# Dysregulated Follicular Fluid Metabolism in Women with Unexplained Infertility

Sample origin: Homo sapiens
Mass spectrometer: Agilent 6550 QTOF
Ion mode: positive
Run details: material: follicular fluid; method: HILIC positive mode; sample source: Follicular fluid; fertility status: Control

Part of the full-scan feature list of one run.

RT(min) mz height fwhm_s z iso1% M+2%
1.32 195.1204 3.8e4 20 - - -
1.32 207.1084 1.3e4 18 - - -
1.32 227.1727 1.3e4 22 - - -
1.32 233.0763 9.4e3 18 - - -
1.37 173.0766 1.3e5 19 1 6 -
1.37 217.1679 8.4e4 38 - - -
1.37 218.2089 2.0e4 27 - - -
1.42 559.5115 1.7e4 56 - - -
1.42 587.5426 1.3e4 60 1 44 -
1.50 246.2040 1.4e5 27 1 12 -
1.50 293.2404 3.2e4 33 1 16 -
1.50 159.1109 1.4e4 23 - - -
1.50 340.2561 1.2e4 27 - - -
1.50 362.2374 1.0e4 31 - - -
1.50 131.1161 9.8e3 23 - - -
1.56 208.1521 1.0e5 27 1 11 2
1.56 153.0642 2.2e4 20 - - -
1.56 172.0382 1.3e4 21 - - -
1.56 287.0708 1.1e4 37 - - -
1.56 441.3272 8.8e3 37 - - -
1.62 202.1785 3.7e6 25 1 10 1
1.62 102.0902 6.9e4 25 1 6 -
1.77 249.0740 4.1e4 73 1 13 -
1.77 183.0720 1.2e4 21 - - -
1.84 171.1474 7.2e4 25 1 11 -
1.84 146.0795 5.5e4 21 - - -
1.84 168.0609 2.2e4 17 - - -
1.84 172.1664 8.6e3 33 - - -
1.91 235.0588 1.9e5 207 1 10 -
1.91 475.3207 1.4e4 25 1 29 -
1.91 134.0697 1.2e4 63 1 10 -
1.91 118.1210 9.2e3 36 - - -
1.98 158.0614 8.4e4 30 1 10 5
1.98 175.0880 5.8e4 30 1 8 4
2.29 104.1062 5.9e6 37 1 5 -
2.36 158.1520 1.2e5 34 1 9 1
2.46 218.9676 1.3e4 19 - - -
2.56 142.0846 9.5e3 38 - - -
2.67 159.1110 1.3e4 30 - - -
2.83 150.1108 3.2e4 22 1 8 -
3.04 348.1162 1.1e4 41 1 17 -
3.14 152.0199 1.6e4 35 1 5 8
3.19 114.0650 4.0e6 35 1 4 -
3.19 227.1230 8.7e4 32 1 9 -
3.23 136.0466 1.7e5 35 1 5 -
3.23 249.1042 3.5e4 27 1 9 -
3.23 776.5056 1.0e4 46 1 54 -
3.28 537.5301 1.2e4 132 1 37 8
3.34 158.9622 1.5e4 37 - - -
3.34 430.9093 1.5e4 28 - - -
3.34 565.5611 9.2e3 136 1 48 -
3.43 208.1308 7.7e4 40 1 13 -
3.43 416.2233 1.6e4 26 1 25 -
3.43 137.0688 1.5e4 72 - - -
3.43 663.4478 1.2e4 49 1 48 12
3.43 352.8940 8.5e3 37 - - -
3.90 128.0690 1.2e4 33 - - -
4.05 124.0855 2.4e4 160 - - -
4.05 137.0441 1.6e4 35 - - -
4.12 102.1265 1.1e5 154 - - -
4.12 559.5118 1.3e4 81 1 38 -
4.12 112.0750 8.8e3 64 - - -
4.18 112.0489 1.4e4 34 - - -
4.18 155.0522 1.4e4 25 - - -
4.18 587.5427 1.1e4 76 1 35 -
4.18 250.9852 9.3e3 44 - - -
4.18 221.0192 9.2e3 69 - - -
4.18 294.9483 9.0e3 46 - - -
4.27 585.3693 2.5e4 22 1 30 -
4.27 272.9665 9.7e3 40 - - -
4.33 386.0562 1.0e4 18 - - -
4.41 166.0704 3.6e4 23 - - -
4.41 118.0860 2.7e4 68 - - -
4.41 263.1029 1.3e4 61 1 17 -
4.41 302.2293 1.2e4 27 - - -
4.47 609.2756 9.2e4 64 1 33 8
4.47 249.0742 6.8e4 54 1 13 4
4.47 314.2296 3.4e4 22 1 18 -
4.47 316.2450 2.5e4 22 1 21 -
4.47 134.0698 2.4e4 48 1 10 -
4.47 143.1524 1.8e4 78 - - -
4.47 126.1007 1.6e4 85 - - -
4.47 297.1448 1.4e4 48 1 18 -
4.47 262.0691 1.1e4 64 - - -
4.47 158.0615 1.1e4 58 - - -
4.47 125.0696 8.2e3 52 - - -
4.57 175.1420 2.6e4 35 1 9 -
4.57 814.6250 1.2e4 26 1 44 -
4.57 333.1056 9.4e3 59 - - -
4.57 423.1663 9.4e3 22 1 28 43
4.57 252.1599 9.2e3 143 1 26 -
4.62 288.2140 3.6e4 31 - - -
4.62 382.4118 2.0e4 40 1 27 -
4.62 320.1600 1.6e4 43 1 20 -
4.62 157.1426 1.5e4 43 - - -
4.62 112.1110 1.3e4 40 - - -
4.70 269.1235 3.7e4 20 1 14 -
4.70 518.3170 2.5e4 43 1 32 -
4.70 396.0821 2.1e4 17 - - -
4.70 426.2716 1.3e4 84 1 30 -
4.70 166.0516 1.2e4 26 - - -
4.70 391.1963 1.1e4 26 - - -
4.70 230.1843 9.9e3 33 - - -
4.70 546.3469 8.4e3 30 - - -
4.76 121.0380 4.4e4 21 - - -
4.76 286.1984 1.5e4 30 1 18 -
4.76 575.4874 1.2e4 67 1 39 -
4.76 448.2528 1.2e4 64 1 32 -
4.76 603.5170 1.0e4 52 1 38 -
4.76 453.1631 9.8e3 37 1 31 -
4.76 453.2732 8.7e3 188 - - -
4.76 281.1028 8.5e3 20 - - -
4.76 519.2883 8.5e3 56 - - -
4.84 285.0980 5.4e5 20 1 15 7
4.84 188.0687 3.3e5 20 1 11 -
4.84 247.1419 2.8e5 20 1 13 1
4.84 118.0635 5.6e4 20 - - -
4.84 144.0789 4.9e4 20 1 10 -
4.84 226.0238 3.9e4 20 - - -
4.84 146.0584 3.5e4 20 1 10 -
4.84 170.0578 1.3e4 24 - - -
4.84 544.3342 1.3e4 27 - - -
4.84 117.0559 1.2e4 24 - - -
4.84 143.0717 1.0e4 20 - - -
4.84 115.0529 9.9e3 20 - - -
4.90 524.3660 6.2e4 24 1 26 6
4.90 562.3236 4.5e4 22 1 29 -
4.90 520.3339 3.6e4 27 1 27 -
4.90 522.3495 3.1e4 24 1 28 -
4.90 560.3078 2.3e4 22 1 28 -
4.90 306.1894 1.1e4 16 - - -
4.90 308.1820 8.2e3 24 - - -
4.97 534.2920 4.8e5 17 1 23 -
4.97 496.3362 4.5e5 25 1 26 -
4.97 558.2909 3.1e4 22 1 28 -
4.97 260.1832 1.8e4 25 1 14 -
5.02 206.9801 2.6e5 18 - - -
5.02 208.9781 3.1e4 18 - - -
5.02 191.0060 1.9e4 18 - - -
5.02 506.2615 1.8e4 13 - - -
5.02 468.3037 1.7e4 30 - - -
5.02 374.9009 1.3e4 18 - - -
5.12 521.2474 1.8e4 39 1 26 15
5.12 290.8443 1.4e4 31 - - -
5.12 122.9227 1.2e4 44 - - -
5.19 196.0711 1.6e5 24 1 8 7
5.19 246.1672 4.3e4 24 1 16 -
5.19 450.2105 3.3e4 36 1 22 13
5.19 635.3276 9.3e3 36 1 35 -
5.27 158.1161 3.4e5 28 1 7 1
5.27 192.9642 4.1e4 18 - - -
5.27 379.1738 3.3e4 31 1 24 13
5.27 280.1514 2.8e4 20 - - -
5.27 564.2905 1.6e4 31 1 32 -
5.27 493.2539 1.3e4 31 1 29 -
5.27 479.2959 1.2e4 64 1 36 -
5.27 382.2457 1.2e4 69 1 26 -
5.27 536.3149 1.0e4 34 - - -
5.27 255.2257 1.0e4 78 - - -
5.27 534.3369 9.8e3 49 - - -
5.36 465.2808 2.0e4 45 1 28 -
5.36 251.9797 1.9e4 18 - - -
5.36 408.2595 1.1e4 45 1 33 -
5.36 508.3217 9.1e3 54 - - -
5.36 579.3572 8.2e3 45 - - -
5.42 434.2365 4.9e4 39 1 22 -
5.42 394.2443 2.7e4 42 1 25 12
5.42 455.2965 2.0e4 49 - - -
5.42 505.2730 1.7e4 82 1 30 -
5.42 548.3154 1.6e4 74 1 36 -
5.42 160.1788 1.5e4 34 - - -
5.42 240.1771 1.1e4 54 - - -
5.42 522.3369 8.5e3 49 1 42 -
5.42 126.1261 8.4e3 47 - - -
5.42 491.2958 8.3e3 72 - - -
5.50 232.1522 1.9e5 20 1 12 -
5.50 477.2785 2.7e4 49 1 27 -
5.50 364.1987 1.7e4 44 1 28 14
5.50 271.2209 1.0e4 82 - - -
5.56 182.0563 1.1e6 21 1 7 6
5.56 319.1622 3.7e4 21 - - -
5.63 144.1007 6.7e6 21 1 7 -
5.63 166.0821 2.6e5 19 1 8 -
5.63 363.2000 7.5e4 44 - - -
5.63 309.1755 2.2e4 17 - - -
5.63 350.1705 2.2e4 49 - - -
5.63 406.2421 2.0e4 44 1 25 -
5.63 320.1605 2.0e4 39 1 20 -
5.63 200.1845 1.4e4 49 - - -
5.63 354.2541 1.2e4 49 - - -
5.63 113.1060 9.8e3 49 - - -
5.63 605.3736 9.8e3 70 - - -
5.63 147.1590 8.4e3 36 - - -
5.68 302.1935 2.0e5 19 1 16 -
5.68 279.1342 3.6e4 44 1 18 -
5.68 282.1167 1.0e4 15 - - -
5.68 334.1759 9.9e3 49 1 23 -
5.68 304.2797 8.6e3 34 - - -
5.77 341.2185 7.0e4 44 1 19 5
5.77 412.2552 2.8e4 45 - - -
